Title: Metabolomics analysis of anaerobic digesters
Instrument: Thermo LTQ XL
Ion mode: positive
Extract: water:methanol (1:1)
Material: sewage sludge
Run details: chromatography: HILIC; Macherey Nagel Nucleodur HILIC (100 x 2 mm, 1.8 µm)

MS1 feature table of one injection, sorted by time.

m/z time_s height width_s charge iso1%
459.137 728 1.7e4 12 - -
106.971 728 1.6e4 8 - -
426.987 728 1.5e4 14 - -
146.094 728 1.3e4 16 - -
105.110 728 1.2e4 7 - -
107.967 728 1.1e4 7 - -
76.503 728 1.1e4 8 - -
324.062 728 1.6e4 11 - -
246.206 728 9.6e3 15 - -
79.991 729 1.2e4 8 - -
402.047 729 1.2e4 12 - -
234.917 729 8.9e3 11 - -
138.938 730 4.2e4 111 - -
62.981 731 1.5e4 12 - -
362.026 731 1.3e4 21 - -
122.945 731 1.2e4 29 - -
158.912 731 1.1e4 19 - -
609.175 732 6.4e4 66 - -
601.690 732 1.8e4 15 - -
220.941 732 1.7e4 57 - -
286.130 732 1.4e4 10 - -
74.096 733 5.4e4 17 - -
82.026 733 2.9e4 7 - -
308.105 733 1.6e4 21 - -
120.964 733 1.4e4 10 - -
269.102 733 1.1e4 9 - -
165.113 734 7.6e4 18 - -
286.108 734 2.6e4 5 - -
464.305 734 9.4e3 5 - -
326.067 735 7.5e4 27 - -
268.103 736 2.5e4 25 - -
384.025 736 9.6e3 6 - -
593.201 736 1.3e5 113 - -
382.028 736 2.4e4 13 - -
459.137 736 2.2e4 19 - -
289.112 736 1.8e4 9 - -
593.701 736 1.1e4 9 - -
277.062 736 1.1e4 4 - -
345.170 737 3.1e4 29 - -
386.073 738 1.6e4 44 - -
286.106 739 3.6e4 4 - -
308.104 739 2.3e4 10 - -
308.104 739 1.8e4 25 - -
59.061 739 1.8e4 10 - -
601.188 739 1.8e4 15 - -
611.172 739 1.1e4 12 - -
165.109 740 6.1e4 27 - -
166.107 740 2.8e4 13 - -
697.522 740 2.4e4 11 - -
286.254 740 9.8e3 10 - -
240.016 740 8.8e3 7 - -
114.893 742 1.1e4 45 - -
508.332 742 9.5e3 10 - -
655.381 743 8.4e3 9 - -
698.525 743 8.4e3 12 - -
450.649 743 5.3e4 34 1 32
288.117 743 2.8e4 16 - -
346.163 743 1.9e4 33 - -
285.974 743 9.8e3 6 - -
74.096 745 5.5e4 7 - -
594.204 745 2.9e4 14 - -
368.051 745 1.4e4 30 - -
121.969 745 1.2e4 10 - -
106.971 745 1.1e4 12 - -
595.197 746 2.3e4 7 - -
234.917 746 1.2e4 6 - -
308.088 747 1.8e4 18 - -
359.265 747 9.9e3 9 - -
458.636 748 3.2e4 30 - -
98.918 748 2.0e4 12 - -
286.097 748 1.9e4 15 - -
327.070 748 1.0e4 13 - -
193.142 748 8.5e3 16 - -
288.110 749 1.4e5 123 - -
305.156 749 1.0e4 19 - -
390.099 750 2.7e4 16 - -
479.276 750 2.2e4 45 - -
104.993 750 2.1e4 9 - -
391.284 750 1.1e4 12 - -
61.047 750 9.7e3 6 - -
286.106 751 3.0e4 18 - -
104.990 751 2.2e4 12 - -
595.380 751 1.1e4 19 - -
66.149 751 1.0e4 94 - -
289.113 753 1.7e4 22 - -
165.109 754 7.0e4 7 - -
324.060 754 1.3e4 9 - -
214.084 754 1.0e4 29 - -
344.167 755 2.7e5 51 - -
212.087 755 3.2e4 61 - -
451.150 755 2.6e4 8 - -
240.015 755 1.1e4 11 - -
338.967 755 1.1e4 15 - -
326.067 756 6.9e4 31 - -
164.106 756 2.7e4 12 - -
308.089 756 1.7e4 10 - -
459.635 756 1.6e4 28 - -
601.189 756 1.3e4 17 - -
146.094 756 1.2e4 16 - -
414.321 757 1.1e4 11 - -
384.026 757 9.9e3 18 - -
98.975 757 8.2e3 5 - -
463.306 758 1.4e4 8 - -
286.128 758 1.3e4 25 - -
112.895 759 2.5e4 65 - -
269.100 759 1.5e4 13 - -
122.945 759 9.2e3 10 - -
287.117 759 2.8e5 117 - -
96.921 759 4.8e4 34 - -
419.276 759 2.9e4 30 - -
384.081 759 1.4e4 19 - -
123.091 760 2.0e5 23 - -
165.109 760 6.5e4 7 - -
261.088 760 9.2e3 11 - -
160.901 761 1.0e4 8 - -
268.082 761 9.6e3 9 - -
153.063 761 8.2e3 10 - -
122.964 762 2.2e4 10 - -
286.107 763 4.1e4 13 - -
507.328 763 3.2e4 41 - -
118.086 763 2.7e4 4 - -
594.204 763 1.9e4 15 - -
82.026 763 1.8e4 10 - -
120.968 763 1.1e4 12 - -
325.073 764 8.7e4 44 - -
286.120 764 3.8e4 32 - -
268.103 764 2.3e4 45 - -
324.076 764 1.7e4 4 - -
81.044 764 9.2e3 11 - -
60.063 765 2.1e4 19 - -
451.150 765 1.8e4 13 - -
325.050 766 9.2e3 14 - -
170.128 767 3.6e4 73 - -
268.097 767 3.6e4 36 - -
176.139 767 3.3e4 60 - -
345.170 767 2.4e4 15 - -
82.026 767 2.0e4 11 - -
402.047 767 1.3e4 16 - -
386.073 767 1.3e4 24 - -
164.103 767 1.2e4 16 - -
123.091 767 2.1e5 6 - -
508.332 767 1.5e4 8 - -
158.912 767 1.0e4 8 - -
274.274 767 9.8e3 7 - -
258.110 768 1.2e4 11 - -
117.113 769 1.6e4 40 - -
178.125 770 4.9e4 50 - -
204.141 770 2.7e4 4 - -
414.321 770 1.3e4 30 - -
308.103 770 1.3e4 27 - -
179.035 770 9.4e3 9 - -
480.280 770 8.8e3 5 - -
324.063 771 1.3e4 6 - -
286.101 771 1.2e4 12 - -
308.087 771 1.1e4 6 - -
60.057 771 8.7e3 10 - -
80.948 772 1.8e4 25 - -
384.082 772 1.6e4 11 - -
324.078 772 1.3e4 25 - -
384.026 772 1.1e4 16 - -
288.202 774 2.1e4 15 - -
590.426 774 8.8e3 8 - -
370.295 774 8.2e3 25 - -
391.284 775 1.4e4 52 - -
222.152 775 1.4e4 47 - -
164.116 776 9.3e3 12 - -
178.125 777 4.7e4 100 - -
289.113 777 1.5e4 25 - -
142.948 777 1.1e4 8 - -
256.964 777 8.8e3 7 - -
449.216 778 2.4e4 57 - -
524.305 778 1.4e4 7 - -
166.114 778 9.8e3 10 - -
136.940 779 3.9e5 19 - -
288.117 780 2.3e4 20 - -
194.594 780 9.9e3 37 - -
464.306 781 9.8e3 27 - -
193.142 781 9.6e3 8 - -
158.922 781 8.3e3 14 - -
286.106 782 3.5e4 12 - -
286.121 782 3.5e4 33 - -
384.082 782 1.5e4 20 - -
269.100 782 1.2e4 12 - -
165.109 782 9.3e4 20 1 13
164.140 782 8.6e3 6 - -
286.097 783 1.2e4 13 - -
326.066 784 4.8e4 26 - -
286.130 784 1.2e4 8 - -
164.049 784 1.2e4 7 - -
398.002 784 9.1e3 11 - -
243.288 784 8.3e3 7 - -
123.091 785 2.9e5 16 - -
286.127 785 1.2e4 17 - -
104.107 787 3.3e4 8 - -
420.280 787 1.3e4 14 - -
324.077 788 1.8e4 12 - -
114.893 788 1.7e4 30 - -
305.157 788 9.0e3 11 - -
60.057 790 8.2e3 16 - -
158.921 791 1.0e4 32 - -
136.940 792 3.5e5 4 - -
118.086 792 4.3e4 59 - -
551.354 793 1.7e4 38 - -
284.085 793 1.3e4 28 - -
155.154 793 1.0e4 12 - -
117.113 793 9.7e3 9 - -
96.921 794 3.6e4 34 - -
286.107 794 3.0e4 15 - -
364.091 794 3.0e4 51 - -
80.993 794 1.6e4 33 - -
297.991 794 1.3e4 8 - -
136.940 795 3.7e5 6 - -
74.096 795 1.0e5 39 - -
463.305 795 1.7e4 4 - -
101.071 796 4.2e4 36 - -
286.099 796 1.4e4 15 - -
458.636 796 9.6e3 5 - -
164.113 797 4.6e4 19 - -
546.399 797 1.9e4 37 - -
162.008 797 8.7e3 16 - -
217.104 798 1.2e4 67 - -
61.047 798 1.1e4 14 - -
150.094 798 1.7e4 18 - -
88.075 799 8.2e4 105 - -
105.042 799 5.2e4 28 - -
435.251 799 1.9e4 9 - -
595.381 799 1.1e4 7 - -
179.035 799 1.1e4 28 - -
146.018 799 9.8e3 9 - -
153.090 800 1.1e4 10 - -
166.114 800 8.2e3 14 - -
326.068 801 3.6e4 20 - -
288.117 801 1.8e4 26 - -
568.331 801 1.0e4 15 - -
136.940 802 3.8e5 14 - -
123.091 802 3.7e5 11 - -
180.978 802 1.0e5 122 - -
118.086 802 3.0e4 5 - -
104.107 802 3.0e4 6 - -
450.649 802 8.7e3 9 - -
165.109 803 1.4e5 20 - -
268.103 803 2.5e4 31 - -
164.120 803 8.5e3 5 - -
240.015 804 9.8e3 27 - -
204.016 804 8.5e3 4 - -
117.113 804 8.2e3 7 - -
524.305 804 8.1e3 11 - -
112.895 805 3.9e4 36 - -
98.919 805 1.0e4 18 - -
370.295 806 9.9e3 40 - -
165.109 806 1.6e5 9 - -
274.274 806 1.5e4 12 - -
104.992 807 3.9e5 15 - -
286.121 807 2.9e4 20 - -
193.142 808 1.1e4 22 - -
164.107 809 7.0e4 9 - -
286.121 809 3.7e4 31 - -
286.107 809 2.9e4 4 - -
151.096 809 1.4e4 17 - -
194.592 809 9.1e3 22 - -
82.026 810 1.7e4 9 - -
166.114 810 1.3e4 8 - -
65.019 811 2.5e4 30 - -
268.097 811 2.2e4 7 - -
117.113 811 1.5e4 24 - -
288.118 811 9.9e3 7 - -
480.279 811 9.3e3 13 - -
464.306 813 8.5e3 24 - -
136.940 814 3.5e5 11 - -
140.001 814 1.4e5 35 - -
104.107 814 2.9e4 13 - -
96.922 814 2.6e4 13 - -
183.047 815 1.0e4 6 - -
306.264 815 8.1e3 14 - -
286.099 816 8.6e3 12 - -
112.896 817 2.0e4 12 - -
206.046 817 1.1e4 22 - -
83.060 817 1.0e4 20 - -
391.284 817 1.0e4 17 - -
166.106 818 1.2e5 26 - -
192.141 818 9.7e4 142 - -
212.087 818 1.5e4 31 - -
98.975 818 1.5e4 10 - -
414.321 818 1.3e4 23 - -
104.107 819 2.6e4 4 - -
311.096 819 1.7e4 21 - -
284.085 819 1.5e4 21 - -
82.970 819 8.3e3 13 - -
165.109 820 1.9e5 8 - -
131.117 821 9.4e4 15 - -
384.082 821 4.1e4 29 - -
240.999 822 1.2e5 43 - -
98.975 822 5.5e4 8 - -
463.302 822 3.4e4 11 - -
200.017 822 3.0e4 9 - -
218.996 822 2.0e4 4 - -
143.994 822 1.7e4 13 - -
286.121 822 1.5e4 10 - -
242.087 822 1.5e4 92 - -
200.042 822 1.3e4 5 - -
376.932 822 1.0e4 20 - -
158.012 823 2.9e5 6 - -
164.117 823 3.0e4 7 - -
258.971 823 8.4e3 10 - -
180.978 823 3.5e5 11 - -
165.109 823 2.2e5 6 1 8
338.968 823 1.2e5 43 - -
200.018 823 5.4e4 9 - -
139.999 823 1.7e4 6 - -
277.478 823 1.5e4 22 - -
185.021 823 1.2e4 12 - -
200.012 823 1.1e4 10 - -
200.064 823 1.1e4 12 - -
274.188 823 9.7e3 9 - -
199.039 824 3.3e5 33 - -
294.929 824 4.7e4 50 - -
105.042 824 3.3e4 36 - -
507.328 824 3.0e4 35 - -
200.014 824 2.2e4 13 - -
286.121 824 1.7e4 26 - -
286.105 824 1.4e4 23 - -
320.523 824 1.1e4 7 - -
162.989 824 1.1e4 10 - -
61.047 824 9.1e3 19 - -
305.087 824 8.6e3 6 - -
324.061 824 8.6e3 6 - -
278.955 825 1.0e5 30 - -
146.094 825 2.0e4 15 - -
200.031 825 1.6e4 4 - -
260.197 825 1.5e4 25 - -
179.035 825 1.2e4 8 - -
262.042 825 1.1e4 12 - -
200.026 826 5.3e4 8 - -
286.108 826 2.3e4 23 - -
436.945 826 2.0e4 21 - -
139.990 826 1.2e4 13 - -
414.322 826 1.1e4 7 - -
199.982 826 9.2e3 9 - -
158.012 828 2.8e5 12 - -
240.015 828 2.3e4 25 - -
317.989 828 2.3e4 12 - -
286.122 828 1.2e4 4 - -
242.003 828 9.2e3 10 - -
165.109 829 2.2e5 4 - -
222.005 829 9.8e4 41 - -
164.107 829 7.9e4 8 - -
98.975 829 4.8e4 7 - -
77.071 829 1.8e4 24 - -
282.013 829 9.9e3 13 - -
167.110 829 9.2e3 32 - -
164.140 830 1.9e4 18 - -
81.520 830 1.9e4 8 - -
164.098 830 1.2e4 11 - -
512.930 830 1.1e4 12 - -
90.526 830 1.1e4 12 - -
301.984 830 1.0e4 6 - -
202.056 830 9.7e3 12 - -
158.984 831 2.5e4 5 - -
201.020 831 1.5e4 18 - -
257.977 831 8.8e3 12 - -
82.026 831 1.3e4 17 - -
158.987 832 2.1e4 8 - -
259.060 833 9.4e3 16 - -
330.897 833 8.9e3 8 - -
223.010 834 9.9e3 15 - -
208.557 834 8.1e3 8 - -
200.105 835 9.8e3 20 - -
590.425 835 8.3e3 11 - -
165.109 836 2.4e5 4 - -
98.975 836 3.5e4 14 - -
181.982 836 1.7e4 5 - -
420.971 836 1.3e4 33 - -
98.000 836 8.0e3 12 - -
391.283 837 1.3e4 9 - -
114.892 837 9.3e3 17 - -
158.985 838 1.6e4 28 - -
200.019 838 4.0e4 15 - -
307.488 838 1.2e4 21 - -
120.966 839 2.4e5 28 - -
136.940 839 2.0e5 48 - -
197.960 839 1.7e4 27 - -
360.958 839 8.4e3 6 - -
139.987 839 8.4e3 21 - -
164.122 840 9.8e3 4 - -
83.060 840 9.1e3 7 - -
378.322 840 8.3e3 11 - -
101.071 841 4.7e4 44 - -
523.303 846 2.7e4 7 - -
398.989 846 9.9e3 8 - -
164.106 846 6.4e4 9 - -
268.097 846 2.1e4 20 - -
360.958 846 1.0e4 23 - -
326.069 847 1.8e4 24 - -
217.104 847 1.3e4 12 - -
221.022 847 9.0e3 11 - -
147.097 847 8.4e3 6 - -
232.929 847 8.3e3 17 - -
166.113 849 1.3e4 28 - -
158.012 850 2.3e5 6 - -
98.975 850 4.2e4 7 - -
